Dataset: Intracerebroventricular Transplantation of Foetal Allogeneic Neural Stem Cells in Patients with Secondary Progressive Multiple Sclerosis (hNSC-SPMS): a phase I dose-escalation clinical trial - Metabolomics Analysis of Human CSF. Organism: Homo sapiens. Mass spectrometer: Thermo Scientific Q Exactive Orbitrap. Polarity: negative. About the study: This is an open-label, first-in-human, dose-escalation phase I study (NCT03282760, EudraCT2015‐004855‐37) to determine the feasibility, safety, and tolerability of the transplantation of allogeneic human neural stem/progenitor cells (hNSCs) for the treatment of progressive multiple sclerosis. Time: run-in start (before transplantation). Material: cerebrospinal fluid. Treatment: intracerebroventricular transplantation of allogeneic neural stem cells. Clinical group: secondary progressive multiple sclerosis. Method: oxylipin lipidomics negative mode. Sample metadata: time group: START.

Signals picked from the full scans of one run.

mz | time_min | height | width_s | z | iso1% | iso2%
218.947 | 0.51 | 2.6e4 | 8 | - | - | -
236.140 | 0.52 | 4.2e4 | 11 | - | - | -
143.082 | 0.52 | 3.0e4 | 8 | - | - | -
248.140 | 0.52 | 2.5e4 | 3 | - | - | -
132.066 | 0.52 | 2.2e4 | 5 | - | - | -
199.108 | 0.52 | 2.1e4 | 3 | - | - | -
128.071 | 0.52 | 2.7e4 | 8 | - | - | -
175.959 | 0.53 | 5.9e4 | 4 | - | - | -
189.008 | 0.53 | 4.6e4 | 4 | - | - | -
136.931 | 0.53 | 2.8e4 | 3 | - | - | -
148.967 | 0.53 | 2.8e4 | 3 | - | - | -
306.909 | 0.54 | 1.4e5 | 4 | - | - | -
320.887 | 0.54 | 9.1e4 | 4 | - | - | -
302.930 | 0.54 | 8.9e4 | 3 | - | - | -
184.903 | 0.54 | 8.7e4 | 4 | - | - | -
434.867 | 0.54 | 7.5e4 | 2 | - | - | -
300.973 | 0.54 | 5.0e4 | 3 | - | - | -
247.911 | 0.54 | 4.9e4 | 4 | - | - | -
260.918 | 0.54 | 4.8e4 | 5 | - | - | -
248.919 | 0.54 | 4.3e4 | 3 | - | - | -
437.865 | 0.54 | 3.4e4 | 2 | - | - | -
168.998 | 0.54 | 3.3e4 | 3 | - | - | -
271.957 | 0.54 | 3.2e4 | 2 | - | - | -
294.902 | 0.54 | 3.2e4 | 2 | - | - | -
471.906 | 0.54 | 2.8e4 | 2 | - | - | -
211.108 | 0.54 | 2.7e4 | 6 | - | - | -
290.934 | 0.55 | 2.3e5 | 3 | - | - | -
307.907 | 0.55 | 2.0e5 | 4 | - | - | -
286.958 | 0.55 | 1.1e5 | 3 | - | - | -
516.897 | 0.55 | 1.0e5 | 2 | 1 | 52 | 63
294.880 | 0.55 | 8.2e4 | 3 | - | - | -
529.091 | 0.55 | 7.7e4 | 3 | 1 | 51 | -
294.947 | 0.55 | 7.1e4 | 2 | - | - | -
118.965 | 0.55 | 5.9e4 | 4 | - | - | -
260.942 | 0.55 | 5.7e4 | 3 | - | - | -
405.864 | 0.55 | 4.8e4 | 2 | - | - | -
185.030 | 0.55 | 4.6e4 | 3 | - | - | -
229.020 | 0.55 | 4.3e4 | 3 | - | - | -
308.886 | 0.55 | 4.2e4 | 3 | - | - | -
532.872 | 0.55 | 4.2e4 | 2 | - | - | -
